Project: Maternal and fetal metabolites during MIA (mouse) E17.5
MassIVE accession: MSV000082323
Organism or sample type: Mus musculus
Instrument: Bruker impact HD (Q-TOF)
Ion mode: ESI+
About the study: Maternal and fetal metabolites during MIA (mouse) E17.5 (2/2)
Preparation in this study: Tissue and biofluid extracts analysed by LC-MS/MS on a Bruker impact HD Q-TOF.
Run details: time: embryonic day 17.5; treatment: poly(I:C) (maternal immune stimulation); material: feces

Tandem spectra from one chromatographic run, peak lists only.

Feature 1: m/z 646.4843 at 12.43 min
|m/z|Abundance|
|-----|-----|
|156.991|272|
|202.123|276|
|231.942|318|
|254.957|649|
|349.165|417|
|364.193|272|
|613.446|443|
|628.471|616|
|643.494|999|
|644.502|348|

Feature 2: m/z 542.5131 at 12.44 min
|m/z|Abundance|
|-----|-----|
|252.269|111|
|266.285|93|
|270.278|365|
|284.297|126|
|506.494|293|
|507.494|84|
|524.502|793|
|525.501|205|
|540.544|116|
|542.516|999|

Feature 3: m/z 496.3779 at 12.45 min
|m/z|Abundance|
|-----|-----|
|95.078|191|
|188.105|257|
|216.138|999|
|218.125|136|
|234.147|901|
|453.335|193|
|478.462|136|
|494.374|170|
|494.555|528|
|496.380|716|

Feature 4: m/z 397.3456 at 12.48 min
|m/z|Abundance|
|-----|-----|
|81.069|89|
|97.064|135|
|109.058|85|
|123.080|75|
|133.103|81|
|137.101|81|
|213.158|95|
|379.313|79|
|395.347|151|
|397.348|999|

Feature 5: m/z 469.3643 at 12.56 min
|m/z|Abundance|
|-----|-----|
|172.075|84|
|173.082|52|
|186.091|81|
|201.114|84|
|216.086|50|
|216.135|339|
|244.264|58|
|466.533|156|
|467.538|68|
|469.364|999|

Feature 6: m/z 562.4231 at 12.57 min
|m/z|Abundance|
|-----|-----|
|293.108|57|
|294.114|156|
|295.116|66|
|308.126|164|
|364.191|88|
|378.206|192|
|406.231|59|
|546.391|99|
|559.385|116|
|562.423|999|

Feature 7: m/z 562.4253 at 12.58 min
|m/z|Abundance|
|-----|-----|
|294.112|204|
|295.116|56|
|308.127|148|
|322.143|49|
|378.205|61|
|406.237|54|
|420.255|54|
|546.394|61|
|559.378|105|
|562.426|999|

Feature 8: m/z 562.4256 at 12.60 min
|m/z|Abundance|
|-----|-----|
|264.271|56|
|294.111|190|
|295.118|80|
|308.130|220|
|350.173|49|
|392.222|61|
|406.239|61|
|547.400|50|
|559.383|50|
|562.426|999|

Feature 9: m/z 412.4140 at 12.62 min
|m/z|Abundance|
|-----|-----|
|83.083|93|
|85.103|134|
|95.087|132|
|213.184|102|
|377.212|97|
|381.285|87|
|395.385|95|
|410.346|175|
|410.390|84|
|412.417|999|

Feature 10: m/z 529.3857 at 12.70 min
|m/z|Abundance|
|-----|-----|
|77.009|71|
|101.071|354|
|165.051|441|
|263.087|158|
|402.352|90|
|431.348|298|
|432.354|96|
|526.421|129|
|527.426|89|
|529.385|999|

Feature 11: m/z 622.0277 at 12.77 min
|m/z|Abundance|
|-----|-----|
|457.333|100|
|475.996|124|
|585.490|95|
|603.496|150|
|618.502|118|
|619.363|544|
|619.489|258|
|620.372|191|
|620.459|97|
|622.030|999|

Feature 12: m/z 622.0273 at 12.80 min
|m/z|Abundance|
|-----|-----|
|539.999|115|
|573.362|110|
|600.441|133|
|606.452|116|
|618.462|157|
|618.497|158|
|619.362|676|
|619.483|276|
|620.365|207|
|622.030|999|

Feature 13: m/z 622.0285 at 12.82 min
|m/z|Abundance|
|-----|-----|
|216.141|99|
|331.953|96|
|573.364|153|
|618.482|112|
|619.366|498|
|619.429|108|
|619.505|175|
|620.371|162|
|620.505|158|
|622.029|999|

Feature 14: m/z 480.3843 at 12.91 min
|m/z|Abundance|
|-----|-----|
|163.117|22|
|174.090|34|
|189.115|38|
|202.119|115|
|203.121|32|
|218.111|26|
|218.152|999|
|219.154|116|
|424.307|28|
|480.386|323|

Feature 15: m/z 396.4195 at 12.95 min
|m/z|Abundance|
|-----|-----|
|77.037|38|
|172.167|52|
|197.082|47|
|200.204|84|
|214.212|71|
|221.121|38|
|251.119|37|
|284.304|68|
|379.335|37|
|396.418|999|

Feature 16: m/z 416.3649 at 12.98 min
|m/z|Abundance|
|-----|-----|
|122.076|26|
|123.079|34|
|150.066|148|
|151.075|469|
|152.080|67|
|177.088|75|
|178.095|26|
|191.109|145|
|205.117|24|
|416.363|999|

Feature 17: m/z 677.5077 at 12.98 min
|m/z|Abundance|
|-----|-----|
|184.075|32|
|202.120|55|
|348.248|35|
|435.283|84|
|590.481|57|
|659.510|29|
|674.538|85|
|675.525|105|
|675.935|28|
|677.505|999|

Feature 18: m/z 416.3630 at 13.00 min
|m/z|Abundance|
|-----|-----|
|135.078|21|
|138.067|20|
|150.067|209|
|151.074|595|
|152.080|118|
|176.082|35|
|191.107|169|
|192.108|20|
|205.122|46|
|416.363|999|

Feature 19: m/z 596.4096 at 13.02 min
|m/z|Abundance|
|-----|-----|
|204.101|652|
|310.309|378|
|311.315|135|
|323.151|166|
|327.329|133|
|348.156|148|
|512.314|238|
|513.320|130|
|593.594|153|
|596.410|999|

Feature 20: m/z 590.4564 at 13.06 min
|m/z|Abundance|
|-----|-----|
|202.120|150|
|310.306|148|
|336.159|51|
|546.391|106|
|574.426|706|
|575.429|274|
|576.437|66|
|587.550|999|
|588.550|416|
|590.456|994|

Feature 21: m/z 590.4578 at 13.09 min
|m/z|Abundance|
|-----|-----|
|188.107|45|
|202.124|87|
|546.396|37|
|547.409|37|
|574.425|537|
|575.431|171|
|576.432|46|
|587.550|498|
|588.553|178|
|590.458|999|

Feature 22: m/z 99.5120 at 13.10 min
|m/z|Abundance|
|-----|-----|
|88.005|999|
|89.008|433|
|97.018|733|

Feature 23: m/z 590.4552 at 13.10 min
|m/z|Abundance|
|-----|-----|
|202.123|137|
|310.308|40|
|546.396|77|
|574.425|495|
|575.430|135|
|576.447|46|
|587.552|444|
|588.503|43|
|588.554|195|
|590.456|999|

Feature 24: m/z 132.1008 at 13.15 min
|m/z|Abundance|
|-----|-----|
|76.095|77|
|84.995|106|
|86.098|90|
|88.000|84|
|109.020|321|
|111.018|218|
|115.960|96|
|115.983|112|
|121.965|173|
|132.099|999|

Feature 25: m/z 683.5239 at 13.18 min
|m/z|Abundance|
|-----|-----|
|241.178|31|
|282.275|56|
|300.299|34|
|301.290|38|
|448.292|32|
|680.490|98|
|681.476|53|
|681.521|37|
|681.585|38|
|683.522|999|

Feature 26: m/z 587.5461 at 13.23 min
|m/z|Abundance|
|-----|-----|
|293.107|72|
|294.113|98|
|308.127|100|
|379.208|50|
|448.286|50|
|574.432|193|
|575.435|72|
|584.431|49|
|585.479|171|
|587.547|999|

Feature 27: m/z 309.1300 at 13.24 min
|m/z|Abundance|
|-----|-----|
|81.032|103|
|107.048|95|
|139.990|146|
|262.081|91|
|263.237|197|
|266.171|103|
|270.283|158|
|289.687|95|
|307.121|118|
|309.127|999|

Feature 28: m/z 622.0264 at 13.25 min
|m/z|Abundance|
|-----|-----|
|233.171|114|
|558.013|127|
|573.368|150|
|604.470|114|
|619.360|866|
|619.429|260|
|619.503|262|
|620.374|196|
|620.479|238|
|622.027|999|

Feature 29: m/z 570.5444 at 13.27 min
|m/z|Abundance|
|-----|-----|
|254.286|55|
|266.283|108|
|268.268|41|
|284.293|224|
|285.293|37|
|298.309|65|
|534.528|88|
|552.534|362|
|553.535|140|
|570.547|999|

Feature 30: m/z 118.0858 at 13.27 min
|m/z|Abundance|
|-----|-----|
|116.970|44|
|117.958|153|
|118.085|999|
|118.125|59|

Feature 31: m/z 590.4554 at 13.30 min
|m/z|Abundance|
|-----|-----|
|294.113|107|
|295.119|81|
|308.128|213|
|378.204|56|
|392.226|59|
|406.237|56|
|574.426|97|
|587.549|211|
|588.552|64|
|590.456|999|

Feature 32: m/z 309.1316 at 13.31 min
|m/z|Abundance|
|-----|-----|
|79.053|574|
|81.070|999|
|122.070|500|
|172.072|375|
|177.166|799|
|181.057|724|
|264.987|699|
|265.115|474|
|307.145|974|
|307.247|699|

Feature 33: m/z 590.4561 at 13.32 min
|m/z|Abundance|
|-----|-----|
|294.112|105|
|295.120|60|
|308.127|180|
|350.175|58|
|574.425|95|
|576.439|68|
|587.550|252|
|588.441|93|
|588.554|145|
|590.457|999|

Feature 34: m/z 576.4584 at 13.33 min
|m/z|Abundance|
|-----|-----|
|207.101|107|
|452.361|52|
|527.359|64|
|573.357|92|
|573.395|59|
|573.523|151|
|574.363|80|
|574.505|73|
|574.531|109|
|576.461|999|

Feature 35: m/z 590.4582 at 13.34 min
|m/z|Abundance|
|-----|-----|
|294.111|131|
|308.127|147|
|574.427|159|
|575.421|84|
|576.438|101|
|587.499|107|
|587.551|350|
|588.443|256|
|588.548|126|
|590.456|999|

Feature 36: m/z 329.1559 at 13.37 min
|m/z|Abundance|
|-----|-----|
|95.082|176|
|115.966|109|
|139.114|105|
|222.233|150|
|231.043|113|
|235.873|113|
|265.144|117|
|274.280|130|
|313.260|142|
|329.154|999|

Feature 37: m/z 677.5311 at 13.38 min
|m/z|Abundance|
|-----|-----|
|80.054|51|
|355.255|47|
|429.373|48|
|631.410|57|
|633.629|55|
|673.530|54|
|674.530|164|
|675.457|65|
|675.547|125|
|677.533|999|

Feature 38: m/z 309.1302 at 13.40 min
|m/z|Abundance|
|-----|-----|
|117.959|78|
|138.130|81|
|151.143|96|
|161.134|111|
|173.019|100|
|225.099|96|
|263.238|81|
|271.276|104|
|289.280|96|
|309.129|999|

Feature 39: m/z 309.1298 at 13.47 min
|m/z|Abundance|
|-----|-----|
|81.033|104|
|174.074|116|
|174.986|100|
|209.131|116|
|240.901|133|
|243.978|116|
|270.207|166|
|276.198|91|
|276.230|120|
|309.128|999|

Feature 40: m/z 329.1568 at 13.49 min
|m/z|Abundance|
|-----|-----|
|82.004|112|
|95.066|105|
|190.998|119|
|236.864|88|
|261.895|105|
|278.959|173|
|281.894|180|
|281.971|92|
|327.201|139|
|329.159|999|

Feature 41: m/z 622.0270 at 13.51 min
|m/z|Abundance|
|-----|-----|
|201.114|162|
|216.137|188|
|573.355|140|
|603.462|130|
|618.490|190|
|619.366|791|
|619.511|340|
|620.371|476|
|620.488|195|
|622.029|999|

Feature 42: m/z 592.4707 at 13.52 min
|m/z|Abundance|
|-----|-----|
|202.123|101|
|309.131|40|
|348.250|43|
|548.407|58|
|574.422|84|
|576.440|423|
|577.444|186|
|589.410|57|
|590.475|775|
|592.473|999|

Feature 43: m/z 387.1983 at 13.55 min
|m/z|Abundance|
|-----|-----|
|139.111|62|
|156.016|65|
|177.163|65|
|259.238|62|
|300.169|98|
|341.184|144|
|345.236|95|
|385.211|137|
|385.245|509|
|387.195|999|

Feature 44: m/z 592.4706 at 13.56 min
|m/z|Abundance|
|-----|-----|
|202.119|64|
|308.129|46|
|532.418|53|
|548.404|100|
|576.442|436|
|577.448|262|
|578.445|64|
|589.460|46|
|590.469|550|
|592.472|999|

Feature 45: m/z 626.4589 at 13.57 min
|m/z|Abundance|
|-----|-----|
|173.082|143|
|186.091|74|
|201.114|480|
|202.122|126|
|216.138|999|
|217.144|313|
|218.148|83|
|310.147|80|
|409.314|90|
|626.460|313|

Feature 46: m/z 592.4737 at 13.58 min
|m/z|Abundance|
|-----|-----|
|202.119|131|
|294.111|71|
|308.128|54|
|548.409|59|
|576.440|464|
|577.446|237|
|590.345|55|
|590.391|57|
|590.465|557|
|592.474|999|

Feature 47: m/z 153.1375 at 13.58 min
|m/z|Abundance|
|-----|-----|
|124.089|57|
|153.137|999|

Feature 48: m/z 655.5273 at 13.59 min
|m/z|Abundance|
|-----|-----|
|87.041|32|
|115.076|30|
|117.091|84|
|175.134|34|
|233.176|75|
|267.852|38|
|346.238|42|
|652.494|65|
|653.512|613|
|655.528|999|

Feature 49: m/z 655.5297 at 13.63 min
|m/z|Abundance|
|-----|-----|
|117.091|45|
|186.131|25|
|215.143|39|
|233.174|36|
|291.202|26|
|563.376|28|
|652.493|146|
|653.432|46|
|653.510|721|
|655.527|999|

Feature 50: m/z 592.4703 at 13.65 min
|m/z|Abundance|
|-----|-----|
|202.122|135|
|217.143|58|
|548.406|98|
|576.440|800|
|577.444|307|
|578.450|62|
|589.436|84|
|589.462|101|
|590.475|389|
|592.473|999|

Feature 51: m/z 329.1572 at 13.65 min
|m/z|Abundance|
|-----|-----|
|162.904|104|
|190.903|100|
|230.888|93|
|240.873|93|
|247.239|127|
|280.902|123|
|281.898|143|
|290.927|123|
|324.999|150|
|329.155|999|

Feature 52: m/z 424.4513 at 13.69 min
|m/z|Abundance|
|-----|-----|
|179.953|20|
|228.229|31|
|256.262|41|
|259.255|24|
|281.221|24|
|284.293|21|
|334.216|23|
|367.126|24|
|422.235|21|
|424.450|999|

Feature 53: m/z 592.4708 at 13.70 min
|m/z|Abundance|
|-----|-----|
|202.122|96|
|217.146|40|
|308.129|44|
|548.427|57|
|576.440|763|
|577.442|210|
|578.452|57|
|589.352|38|
|590.467|187|
|592.469|999|

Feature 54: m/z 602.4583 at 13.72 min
|m/z|Abundance|
|-----|-----|
|293.142|115|
|321.136|83|
|322.147|117|
|334.146|56|
|474.310|49|
|502.336|71|
|516.345|57|
|544.377|50|
|599.458|46|
|602.456|999|

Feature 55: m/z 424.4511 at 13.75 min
|m/z|Abundance|
|-----|-----|
|90.978|32|
|124.118|34|
|139.815|25|
|185.012|31|
|200.203|63|
|242.250|32|
|256.260|40|
|396.218|33|
|422.243|28|
|424.451|999|

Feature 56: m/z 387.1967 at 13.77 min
|m/z|Abundance|
|-----|-----|
|77.007|54|
|125.112|41|
|167.104|36|
|231.143|48|
|240.226|40|
|341.200|102|
|347.269|54|
|385.253|196|
|385.288|138|
|387.197|999|

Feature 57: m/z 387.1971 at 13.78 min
|m/z|Abundance|
|-----|-----|
|183.061|61|
|196.995|53|
|278.759|122|
|283.152|112|
|341.192|71|
|342.199|66|
|385.205|53|
|385.256|517|
|385.286|251|
|387.196|999|

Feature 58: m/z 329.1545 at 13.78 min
|m/z|Abundance|
|-----|-----|
|90.976|96|
|217.018|96|
|239.234|103|
|246.878|103|
|247.868|100|
|283.152|157|
|286.312|145|
|312.236|234|
|327.306|165|
|329.157|999|

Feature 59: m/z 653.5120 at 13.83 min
|m/z|Abundance|
|-----|-----|
|87.046|46|
|213.107|21|
|275.160|28|
|307.263|31|
|586.510|23|
|650.429|39|
|650.491|25|
|651.413|28|
|651.499|102|
|653.513|999|

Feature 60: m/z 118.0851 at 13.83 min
|m/z|Abundance|
|-----|-----|
|116.972|201|
|117.958|47|
|117.982|97|
|118.064|33|
|118.087|999|
|118.119|52|

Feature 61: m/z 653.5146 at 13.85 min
|m/z|Abundance|
|-----|-----|
|87.043|66|
|117.090|47|
|186.120|29|
|346.246|45|
|615.531|54|
|650.377|37|
|650.416|51|
|650.542|30|
|651.492|133|
|653.511|999|

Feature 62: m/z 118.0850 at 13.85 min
|m/z|Abundance|
|-----|-----|
|92.945|70|
|118.085|999|

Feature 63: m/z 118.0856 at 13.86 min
|m/z|Abundance|
|-----|-----|
|116.971|210|
|117.958|123|
|118.086|999|
|118.121|103|

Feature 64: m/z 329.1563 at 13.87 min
|m/z|Abundance|
|-----|-----|
|109.102|132|
|189.192|127|
|236.895|123|
|263.913|136|
|281.913|213|
|283.145|232|
|305.965|127|
|327.179|191|
|327.245|159|
|329.157|999|

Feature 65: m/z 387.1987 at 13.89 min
|m/z|Abundance|
|-----|-----|
|107.083|69|
|140.960|66|
|163.145|72|
|191.012|66|
|210.188|61|
|273.172|64|
|324.339|87|
|385.180|66|
|385.253|664|
|387.196|999|

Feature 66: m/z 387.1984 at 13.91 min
|m/z|Abundance|
|-----|-----|
|80.023|78|
|135.117|65|
|147.077|65|
|215.125|65|
|267.115|63|
|341.203|89|
|382.282|58|
|385.183|71|
|385.256|458|
|387.194|999|

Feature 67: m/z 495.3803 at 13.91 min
|m/z|Abundance|
|-----|-----|
|187.033|81|
|207.108|74|
|346.240|81|
|358.390|101|
|453.262|89|
|474.374|76|
|486.322|101|
|493.223|192|
|493.388|116|
|495.379|999|

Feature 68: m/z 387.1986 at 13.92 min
|m/z|Abundance|
|-----|-----|
|172.065|89|
|263.063|89|
|283.145|68|
|323.973|56|
|341.193|94|
|344.227|80|
|384.433|68|
|385.195|77|
|385.254|459|
|387.197|999|

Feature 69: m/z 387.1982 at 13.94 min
|m/z|Abundance|
|-----|-----|
|150.102|36|
|200.861|38|
|236.209|23|
|251.000|34|
|274.935|57|
|275.270|35|
|320.989|26|
|341.187|85|
|385.252|245|
|387.198|999|

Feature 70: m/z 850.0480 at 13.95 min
|m/z|Abundance|
|-----|-----|
|198.088|81|
|583.968|76|
|679.546|189|
|787.578|120|
|807.997|943|
|808.975|191|
|846.601|89|
|846.912|111|
|847.249|120|
|847.586|999|

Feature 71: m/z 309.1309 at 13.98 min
|m/z|Abundance|
|-----|-----|
|116.970|42|
|139.964|49|
|158.966|44|
|269.305|49|
|270.272|34|
|290.279|70|
|307.187|49|
|307.221|106|
|307.278|39|
|309.128|999|

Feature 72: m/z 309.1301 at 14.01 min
|m/z|Abundance|
|-----|-----|
|80.948|63|
|82.945|72|
|155.999|66|
|156.868|111|
|191.150|72|
|263.234|72|
|268.300|81|
|269.308|150|
|307.308|66|
|309.131|999|

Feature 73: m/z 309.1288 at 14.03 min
|m/z|Abundance|
|-----|-----|
|82.945|102|
|163.071|102|
|173.884|89|
|223.103|102|
|237.103|89|
|249.254|102|
|256.204|123|
|292.262|102|
|307.237|115|
|309.130|999|

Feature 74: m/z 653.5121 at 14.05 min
|m/z|Abundance|
|-----|-----|
|117.090|13|
|208.008|11|
|275.158|18|
|275.235|10|
|345.252|10|
|618.553|11|
|618.609|13|
|650.408|10|
|651.512|15|
|653.511|999|

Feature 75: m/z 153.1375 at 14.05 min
|m/z|Abundance|
|-----|-----|
|111.054|42|
|135.923|69|
|136.042|81|
|151.086|101|
|153.139|999|

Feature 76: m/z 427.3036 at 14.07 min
|m/z|Abundance|
|-----|-----|
|173.103|94|
|173.133|76|
|177.085|86|
|184.888|78|
|191.178|81|
|402.337|71|
|409.264|71|
|425.144|89|
|425.292|225|
|427.302|999|

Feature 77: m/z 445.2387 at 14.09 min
|m/z|Abundance|
|-----|-----|
|155.007|79|
|183.047|68|
|203.105|60|
|399.236|191|
|399.357|68|
|400.240|101|
|443.212|104|
|443.285|213|
|443.342|273|
|445.240|999|

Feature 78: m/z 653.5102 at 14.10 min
|m/z|Abundance|
|-----|-----|
|305.253|37|
|618.560|32|
|632.513|35|
|639.569|27|
|650.433|30|
|650.518|36|
|650.575|47|
|651.494|101|
|651.591|29|
|653.510|999|

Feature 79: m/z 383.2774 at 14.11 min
|m/z|Abundance|
|-----|-----|
|82.968|204|
|87.044|100|
|237.118|100|
|242.147|100|
|281.257|108|
|323.217|128|
|336.278|104|
|338.328|104|
|381.318|164|
|383.281|999|

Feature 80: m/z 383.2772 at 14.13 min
|m/z|Abundance|
|-----|-----|
|129.829|99|
|150.991|88|
|176.151|113|
|191.908|78|
|237.044|102|
|283.088|113|
|341.193|124|
|360.168|85|
|364.330|81|
|383.274|999|

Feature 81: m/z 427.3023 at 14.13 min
|m/z|Abundance|
|-----|-----|
|165.092|91|
|187.155|58|
|191.104|107|
|205.123|90|
|261.188|59|
|303.277|56|
|310.844|63|
|395.261|59|
|425.223|73|
|427.303|999|

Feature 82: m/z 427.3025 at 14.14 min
|m/z|Abundance|
|-----|-----|
|165.088|86|
|177.014|40|
|191.106|51|
|193.122|77|
|218.921|73|
|248.131|40|
|268.022|50|
|336.332|53|
|425.276|77|
|427.301|999|

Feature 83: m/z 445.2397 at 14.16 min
|m/z|Abundance|
|-----|-----|
|80.948|86|
|123.118|64|
|273.222|57|
|307.300|55|
|340.932|60|
|399.241|202|
|400.230|86|
|442.358|55|
|443.335|178|
|445.238|999|

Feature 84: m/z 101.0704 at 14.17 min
|m/z|Abundance|
|-----|-----|
|88.009|42|
|98.006|115|
|101.071|999|

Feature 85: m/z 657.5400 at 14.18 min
|m/z|Abundance|
|-----|-----|
|81.033|51|
|93.061|63|
|349.064|49|
|358.244|99|
|389.237|51|
|533.342|61|
|654.520|293|
|654.913|62|
|655.527|616|
|657.544|999|

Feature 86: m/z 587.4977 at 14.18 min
|m/z|Abundance|
|-----|-----|
|447.388|48|
|487.411|45|
|488.390|49|
|540.031|51|
|548.402|45|
|576.440|128|
|577.440|71|
|584.464|154|
|585.471|218|
|587.498|999|

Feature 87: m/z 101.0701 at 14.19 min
|m/z|Abundance|
|-----|-----|
|93.955|30|
|101.071|999|

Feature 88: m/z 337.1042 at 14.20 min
|m/z|Abundance|
|-----|-----|
|156.973|95|
|265.263|134|
|319.262|242|
|321.312|134|
|334.809|147|
|334.865|117|
|335.161|195|
|335.213|229|
|335.296|108|
|337.105|999|

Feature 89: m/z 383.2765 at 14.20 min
|m/z|Abundance|
|-----|-----|
|145.101|58|
|197.069|53|
|275.889|89|
|281.150|72|
|295.012|58|
|319.112|60|
|338.682|58|
|381.203|63|
|381.238|65|
|383.276|999|

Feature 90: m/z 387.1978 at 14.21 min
|m/z|Abundance|
|-----|-----|
|75.008|48|
|121.031|43|
|191.030|41|
|221.064|36|
|341.197|72|
|343.086|57|
|369.191|43|
|385.258|302|
|385.292|130|
|387.196|999|

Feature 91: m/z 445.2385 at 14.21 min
|m/z|Abundance|
|-----|-----|
|140.149|123|
|213.076|184|
|262.859|131|
|399.239|288|
|442.369|158|
|443.234|207|
|443.301|146|
|443.345|250|
|443.390|177|
|445.242|999|

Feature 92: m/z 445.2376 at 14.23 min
|m/z|Abundance|
|-----|-----|
|101.071|72|
|147.113|84|
|179.102|80|
|341.199|98|
|399.229|264|
|442.374|87|
|443.290|218|
|443.331|166|
|443.366|112|
|445.238|999|

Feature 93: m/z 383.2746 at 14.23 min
|m/z|Abundance|
|-----|-----|
|80.947|113|
|121.075|117|
|123.121|134|
|150.108|125|
|188.103|100|
|213.203|125|
|216.929|138|
|337.162|109|
|355.035|100|
|383.271|999|

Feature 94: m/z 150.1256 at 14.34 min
|m/z|Abundance|
|-----|-----|
|135.097|79|
|150.129|999|

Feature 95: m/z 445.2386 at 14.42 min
|m/z|Abundance|
|-----|-----|
|111.120|45|
|140.044|55|
|150.903|47|
|151.067|74|
|352.670|64|
|399.239|142|
|403.194|51|
|442.354|103|
|443.303|138|
|445.239|999|

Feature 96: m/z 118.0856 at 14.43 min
|m/z|Abundance|
|-----|-----|
|116.969|302|
|117.076|101|
|117.980|274|
|118.086|999|
|118.122|104|

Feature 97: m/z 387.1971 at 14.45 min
|m/z|Abundance|
|-----|-----|
|80.948|92|
|97.028|65|
|267.108|51|
|318.087|48|
|319.228|46|
|341.212|48|
|385.235|129|
|385.259|219|
|385.286|215|
|387.200|999|

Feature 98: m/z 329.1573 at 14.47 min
|m/z|Abundance|
|-----|-----|
|90.975|213|
|176.990|87|
|251.904|84|
|258.814|81|
|262.887|116|
|283.147|81|
|284.896|87|
|286.307|139|
|327.076|106|
|329.156|999|

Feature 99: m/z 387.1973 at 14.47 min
|m/z|Abundance|
|-----|-----|
|82.943|76|
|97.054|54|
|141.095|50|
|264.218|50|
|283.149|54|
|298.139|66|
|318.992|52|
|341.191|114|
|385.256|492|
|387.198|999|

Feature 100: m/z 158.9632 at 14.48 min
|m/z|Abundance|
|-----|-----|
|86.096|62|
|90.976|999|
|91.980|51|
